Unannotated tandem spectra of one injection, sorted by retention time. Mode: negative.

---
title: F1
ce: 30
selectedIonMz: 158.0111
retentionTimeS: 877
peak_list:
  86.009: 2
  86.993: 3
  92.994: 3
  97.064: 3
  102.987: 7
  113.002: 2
  114.062: 2
  114.987: 10
  129.020: 9
  130.017: 93
  131.012: 100
  148.026: 3
  149.024: 2
  158.011: 24

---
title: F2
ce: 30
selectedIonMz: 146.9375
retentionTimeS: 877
peak_list:
  53.436: 61
  81.546: 66
  102.948: 100
  133.201: 76

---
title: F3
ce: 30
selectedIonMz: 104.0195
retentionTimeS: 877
peak_list:
  52.783: 61
  56.013: 62
  59.193: 60
  70.128: 67
  72.137: 100
  82.089: 60
  90.235: 63
  91.205: 64

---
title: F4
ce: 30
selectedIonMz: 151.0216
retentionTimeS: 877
peak_list:
  55.011: 6
  67.018: 7
  75.004: 7
  104.020: 21
  105.016: 100
  129.892: 8
  130.015: 24
  131.012: 81
  151.019: 11

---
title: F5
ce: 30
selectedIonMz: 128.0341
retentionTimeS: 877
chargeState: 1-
peak_list:
  64.897: 42
  65.310: 46
  71.613: 100
  89.305: 47
  124.929: 44
  128.034: 91

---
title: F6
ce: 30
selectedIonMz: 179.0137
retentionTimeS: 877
peak_list:
  54.985: 5
  68.070: 5
  92.994: 10
  103.001: 13
  132.012: 31
  133.007: 100
  135.024: 7
  150.952: 11

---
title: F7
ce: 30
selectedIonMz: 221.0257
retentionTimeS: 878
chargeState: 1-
peak_list:
  58.993: 6
  89.003: 36
  92.994: 5
  113.001: 6
  130.017: 8
  131.012: 30
  137.000: 5
  145.028: 10
  154.992: 12
  174.024: 32
  175.019: 100
  176.018: 11
  191.015: 12
  200.997: 4

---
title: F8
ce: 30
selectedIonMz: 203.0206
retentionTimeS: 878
peak_list:
  129.020: 7
  130.017: 19
  156.018: 1
  157.015: 32
  158.011: 100
  160.026: 2
  174.024: 2
  182.987: 2

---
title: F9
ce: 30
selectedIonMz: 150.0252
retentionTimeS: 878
peak_list:
  63.041: 6
  104.020: 58
  105.016: 100
  130.015: 57
  131.012: 91
  133.083: 7

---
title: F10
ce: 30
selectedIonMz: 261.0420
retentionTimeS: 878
peak_list:
  128.023: 1
  129.020: 27
  130.017: 100
  131.012: 62
  184.051: 1
  216.038: 3
  217.036: 16
  218.031: 26
  219.027: 3
  242.035: 2
  243.031: 10
  244.029: 8
  261.043: 9

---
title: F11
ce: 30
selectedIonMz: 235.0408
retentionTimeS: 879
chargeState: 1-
peak_list:
  89.003: 17
  102.004: 19
  103.000: 100
  105.016: 9
  145.028: 10
  158.011: 11
  159.007: 16
  174.024: 16
  188.039: 17
  189.036: 38
  214.993: 21
  217.033: 40
  218.031: 63
  235.043: 14

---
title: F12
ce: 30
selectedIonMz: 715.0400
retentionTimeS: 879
peak_list:
  407.017: 33
  422.205: 30
  427.386: 26
  464.979: 32
  470.990: 45
  490.996: 100
  510.998: 62
  531.003: 86
  551.003: 41
  571.013: 65
  615.012: 45
  642.613: 27

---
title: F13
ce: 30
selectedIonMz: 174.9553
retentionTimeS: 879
peak_list:
  111.005: 2
  118.965: 10
  129.020: 1
  130.017: 2
  146.961: 100
  154.991: 5
  160.976: 8
  174.956: 13

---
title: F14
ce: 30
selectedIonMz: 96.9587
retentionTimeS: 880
peak_list:
  78.957: 78
  79.956: 5
  96.958: 100

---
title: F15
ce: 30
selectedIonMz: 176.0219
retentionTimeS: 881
peak_list:
  78.957: 5
  92.995: 21
  113.001: 21
  118.965: 11
  130.017: 9
  131.014: 11
  146.011: 3
  146.961: 100
  147.963: 6
  154.992: 6
  160.976: 11
  176.021: 12

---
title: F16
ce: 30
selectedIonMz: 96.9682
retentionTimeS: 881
peak_list:
  51.105: 2
  60.633: 2
  78.376: 2
  78.957: 100
  79.956: 6
  84.457: 2

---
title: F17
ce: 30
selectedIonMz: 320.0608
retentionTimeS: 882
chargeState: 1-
peak_list:
  130.015: 23
  131.012: 46
  174.024: 86
  175.020: 100
  188.040: 67
  189.036: 61
  214.994: 20
  254.986: 20
  276.055: 23
  278.984: 25
  288.034: 24
  301.052: 28
  302.049: 87
  303.049: 24

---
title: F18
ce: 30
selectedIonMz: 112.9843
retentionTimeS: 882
peak_list:
  50.792: 2
  62.077: 3
  68.994: 100
  71.498: 6
  83.660: 3
  93.774: 2
  112.984: 3

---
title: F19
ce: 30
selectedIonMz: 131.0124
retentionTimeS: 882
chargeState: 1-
peak_list:
  51.775: 92
  57.122: 86
  59.043: 71
  62.445: 75
  71.781: 100
  72.276: 71
  85.317: 76
  95.455: 72
  101.351: 79

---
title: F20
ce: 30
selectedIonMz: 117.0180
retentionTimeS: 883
peak_list:
  64.933: 23
  73.028: 100
  99.924: 23

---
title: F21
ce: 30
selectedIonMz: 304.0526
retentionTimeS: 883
peak_list:
  129.020: 13
  130.016: 23
  131.012: 12
  173.027: 94
  174.024: 100
  175.020: 22
  216.990: 12
  242.035: 11
  243.031: 14
  244.987: 13
  261.043: 20
  264.988: 16
  286.041: 49
  287.039: 66

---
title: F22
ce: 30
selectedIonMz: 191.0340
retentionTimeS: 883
peak_list:
  58.993: 19
  87.924: 7
  102.947: 100
  103.919: 5
  105.016: 5
  111.007: 4
  127.017: 2
  129.020: 2
  130.015: 11
  131.012: 4
  142.991: 3
  146.937: 33
  170.986: 6
  174.022: 2

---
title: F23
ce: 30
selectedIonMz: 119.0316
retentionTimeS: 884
peak_list:
  67.576: 37
  71.329: 100
  72.796: 36

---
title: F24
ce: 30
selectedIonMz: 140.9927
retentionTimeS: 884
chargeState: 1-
peak_list:
  58.430: 83
  72.951: 100
  110.360: 85
  118.546: 98

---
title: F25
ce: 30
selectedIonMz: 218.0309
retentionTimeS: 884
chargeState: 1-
peak_list:
  86.008: 3
  87.005: 7
  144.032: 2
  145.029: 2
  172.028: 6
  173.025: 6
  200.020: 3
  201.016: 1
  218.031: 100

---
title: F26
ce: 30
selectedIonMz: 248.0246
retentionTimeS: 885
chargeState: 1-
peak_list:
  103.001: 11
  131.012: 16
  173.026: 16
  174.024: 81
  175.019: 51
  201.023: 25
  202.020: 100
  203.015: 71
  217.033: 19
  218.031: 58
  219.026: 44
  220.029: 16
  221.027: 10
  228.990: 13

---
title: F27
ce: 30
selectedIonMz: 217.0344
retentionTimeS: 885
peak_list:
  85.012: 1
  86.008: 7
  87.005: 6
  111.006: 1
  130.017: 1
  143.035: 1
  144.031: 4
  153.017: 1
  171.031: 3
  172.027: 10
  197.001: 1
  199.025: 2
  200.019: 3
  217.036: 100

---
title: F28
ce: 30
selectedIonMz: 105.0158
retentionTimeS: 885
peak_list:
  94.855: 100

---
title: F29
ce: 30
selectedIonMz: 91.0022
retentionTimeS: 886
peak_list:
  58.065: 41
  58.658: 33
  70.982: 100

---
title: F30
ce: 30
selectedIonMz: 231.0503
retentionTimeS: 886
peak_list:
  86.008: 4
  87.005: 5
  99.924: 4
  100.025: 3
  101.021: 3
  102.004: 1
  115.919: 3
  116.927: 2
  170.986: 2
  182.988: 2
  190.994: 2
  199.022: 1
  210.999: 3
  231.052: 100

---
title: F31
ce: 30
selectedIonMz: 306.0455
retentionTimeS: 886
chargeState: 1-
peak_list:
  130.017: 18
  131.012: 22
  173.027: 10
  174.024: 98
  175.019: 100
  244.029: 12
  245.023: 6
  261.044: 5
  262.038: 19
  263.035: 11
  266.987: 12
  287.039: 29
  288.034: 73
  289.032: 21

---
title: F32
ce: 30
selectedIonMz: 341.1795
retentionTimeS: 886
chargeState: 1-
peak_list:
  103.898: 1
  190.148: 1
  192.987: 1
  216.987: 5
  236.997: 7
  254.987: 6
  300.988: 4
  320.997: 3
  341.179: 100

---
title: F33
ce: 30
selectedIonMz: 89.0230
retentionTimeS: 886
peak_list:
  61.216: 8
  66.319: 7
  68.505: 7
  72.948: 6
  89.023: 100

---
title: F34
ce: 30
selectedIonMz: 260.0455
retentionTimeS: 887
peak_list:
  128.023: 5
  129.020: 57
  130.017: 100
  131.012: 28
  154.992: 2
  174.997: 2
  216.039: 10
  217.033: 28
  218.031: 10
  242.035: 8
  243.030: 14
  260.046: 6

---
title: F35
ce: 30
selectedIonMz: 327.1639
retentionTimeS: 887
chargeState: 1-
peak_list:
  50.953: 1
  56.962: 1
  87.009: 1
  100.890: 1
  106.954: 1
  169.066: 1
  209.231: 1
  225.148: 1
  242.984: 3
  266.984: 1
  306.980: 2
  309.206: 1
  327.167: 100

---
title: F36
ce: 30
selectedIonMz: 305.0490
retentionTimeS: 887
peak_list:
  130.017: 18
  131.012: 11
  173.027: 38
  174.024: 100
  175.019: 46
  243.031: 8
  244.027: 8
  244.982: 10
  261.043: 13
  262.039: 12
  264.991: 11
  286.041: 9
  287.040: 52
  288.034: 44

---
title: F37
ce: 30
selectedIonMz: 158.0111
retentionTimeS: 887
peak_list:
  63.050: 2
  86.992: 3
  89.023: 2
  92.995: 4
  102.987: 7
  105.016: 2
  112.005: 2
  113.060: 2
  114.987: 8
  129.020: 11
  130.017: 100
  131.012: 97
  149.024: 2
  158.011: 30

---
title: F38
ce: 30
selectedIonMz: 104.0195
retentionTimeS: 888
peak_list:
  50.207: 40
  60.151: 40
  72.135: 100
  88.228: 41

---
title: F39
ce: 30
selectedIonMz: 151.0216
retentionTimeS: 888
peak_list:
  77.093: 5
  104.020: 17
  105.016: 100
  121.031: 6
  130.015: 17
  131.012: 82

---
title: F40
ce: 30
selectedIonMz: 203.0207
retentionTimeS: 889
peak_list:
  129.020: 8
  130.017: 20
  148.026: 1
  156.019: 2
  157.015: 33
  158.011: 100
  160.026: 2
  174.024: 2
  182.988: 1

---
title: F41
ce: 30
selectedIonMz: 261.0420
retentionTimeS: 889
peak_list:
  129.020: 26
  130.017: 100
  131.012: 61
  216.039: 2
  217.033: 15
  218.031: 26
  219.027: 4
  242.035: 2
  243.031: 9
  244.029: 8
  261.043: 9

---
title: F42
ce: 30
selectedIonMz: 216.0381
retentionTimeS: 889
peak_list:
  59.012: 2
  70.947: 1
  85.013: 3
  86.008: 13
  87.005: 5
  133.009: 2
  143.035: 3
  152.994: 1
  171.030: 11
  176.995: 2
  197.003: 2
  198.027: 2
  199.023: 8
  216.039: 100

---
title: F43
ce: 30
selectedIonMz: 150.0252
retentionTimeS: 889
peak_list:
  61.902: 6
  104.020: 63
  105.016: 100
  129.020: 9
  130.015: 52
  131.012: 77

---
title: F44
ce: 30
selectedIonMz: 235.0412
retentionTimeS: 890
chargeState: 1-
peak_list:
  89.003: 15
  102.004: 21
  103.000: 100
  105.016: 13
  131.012: 10
  159.008: 15
  174.022: 12
  188.040: 23
  189.036: 41
  194.986: 11
  214.994: 27
  217.033: 48
  218.031: 61
  235.038: 20

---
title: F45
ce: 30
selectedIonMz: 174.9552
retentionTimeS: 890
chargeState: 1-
peak_list:
  111.005: 2
  118.965: 7
  130.017: 2
  132.981: 1
  144.031: 1
  146.961: 100
  154.992: 4
  160.976: 8
  174.955: 10

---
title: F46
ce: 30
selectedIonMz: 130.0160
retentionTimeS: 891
peak_list:
  60.194: 100
  73.504: 89
  91.389: 97
  96.007: 87
  112.677: 78
  124.074: 90

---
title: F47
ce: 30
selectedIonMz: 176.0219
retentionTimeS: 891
peak_list:
  92.994: 21
  113.001: 18
  115.019: 5
  118.965: 11
  130.017: 11
  131.014: 14
  146.961: 100
  147.963: 7
  148.965: 4
  154.992: 4
  160.976: 8
  176.023: 14

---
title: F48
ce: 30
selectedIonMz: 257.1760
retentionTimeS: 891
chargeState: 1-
peak_list:
  50.940: 1
  192.987: 1
  195.175: 30
  196.177: 3
  208.985: 1
  213.185: 2
  216.990: 4
  236.997: 3
  239.164: 73
  240.167: 6
  257.175: 100

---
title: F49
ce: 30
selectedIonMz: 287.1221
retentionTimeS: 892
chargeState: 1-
peak_list:
  59.012: 4
  124.047: 1
  130.015: 1
  143.035: 3
  182.986: 3
  202.993: 2
  206.987: 2
  216.990: 2
  226.992: 2
  243.031: 1
  246.999: 1
  266.986: 8
  287.123: 100

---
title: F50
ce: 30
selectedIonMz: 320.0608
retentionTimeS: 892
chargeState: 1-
peak_list:
  130.017: 27
  131.012: 36
  174.024: 100
  175.019: 91
  188.039: 52
  189.036: 50
  232.986: 16
  240.988: 15
  278.984: 21
  287.040: 21
  288.034: 38
  300.993: 20
  302.050: 76
  303.049: 27

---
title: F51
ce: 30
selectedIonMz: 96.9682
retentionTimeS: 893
peak_list:
  51.597: 2
  70.273: 2
  72.314: 3
  78.957: 100
  79.956: 7

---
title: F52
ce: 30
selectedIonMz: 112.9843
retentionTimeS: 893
peak_list:
  54.143: 3
  54.427: 3
  54.567: 3
  56.127: 3
  57.960: 3
  68.994: 100
  71.498: 5
  74.384: 3
  112.985: 4

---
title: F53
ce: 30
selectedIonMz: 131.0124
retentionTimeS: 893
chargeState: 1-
peak_list:
  50.369: 77
  63.566: 90
  72.317: 91
  85.627: 92
  131.012: 100

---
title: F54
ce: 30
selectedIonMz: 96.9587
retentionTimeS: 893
peak_list:
  72.950: 2
  78.957: 77
  79.956: 4
  94.026: 2
  96.958: 100

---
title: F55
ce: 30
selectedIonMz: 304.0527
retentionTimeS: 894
peak_list:
  130.017: 22
  131.012: 15
  145.028: 13
  172.032: 18
  173.027: 90
  174.024: 100
  175.019: 29
  220.983: 15
  243.031: 16
  258.045: 13
  261.042: 22
  264.992: 15
  286.042: 55
  287.039: 74

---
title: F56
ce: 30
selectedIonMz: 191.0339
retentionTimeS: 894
peak_list:
  58.993: 21
  87.923: 5
  102.947: 100
  103.919: 4
  105.016: 5
  111.007: 4
  129.020: 4
  130.016: 7
  131.012: 3
  142.993: 3
  145.010: 3
  146.937: 30
  170.986: 6
  174.024: 2

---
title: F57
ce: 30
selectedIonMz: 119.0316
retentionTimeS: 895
peak_list:
  63.583: 54
  65.968: 64
  71.328: 100
  75.386: 52
  91.230: 46

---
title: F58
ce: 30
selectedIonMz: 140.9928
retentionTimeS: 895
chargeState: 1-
peak_list:
  67.387: 87
  97.881: 100

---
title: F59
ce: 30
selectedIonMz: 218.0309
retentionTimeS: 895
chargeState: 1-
peak_list:
  86.008: 2
  87.005: 6
  130.017: 1
  143.036: 1
  144.031: 2
  145.028: 3
  171.030: 1
  172.027: 7
  173.022: 7
  199.022: 1
  200.020: 2
  201.016: 2
  218.031: 100

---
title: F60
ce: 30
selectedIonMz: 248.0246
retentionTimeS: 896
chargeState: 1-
peak_list:
  103.000: 13
  131.012: 15
  173.027: 16
  174.024: 79
  175.019: 53
  201.022: 17
  202.020: 100
  203.015: 66
  217.033: 17
  218.031: 52
  219.026: 42
  220.030: 12
  221.027: 10
  228.990: 9

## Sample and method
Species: Homo sapiens
MS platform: Agilent 6545 QTOF
Preparation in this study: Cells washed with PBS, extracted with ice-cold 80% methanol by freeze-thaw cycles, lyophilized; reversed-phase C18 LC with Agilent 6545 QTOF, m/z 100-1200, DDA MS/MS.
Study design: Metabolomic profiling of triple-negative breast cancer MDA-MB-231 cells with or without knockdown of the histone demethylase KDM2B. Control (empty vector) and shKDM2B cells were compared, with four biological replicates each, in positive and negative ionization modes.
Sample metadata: material: breast cancer cells; strain: MDA-MB-231; genotype: control (empty vector); extract: 80% methanol
Title: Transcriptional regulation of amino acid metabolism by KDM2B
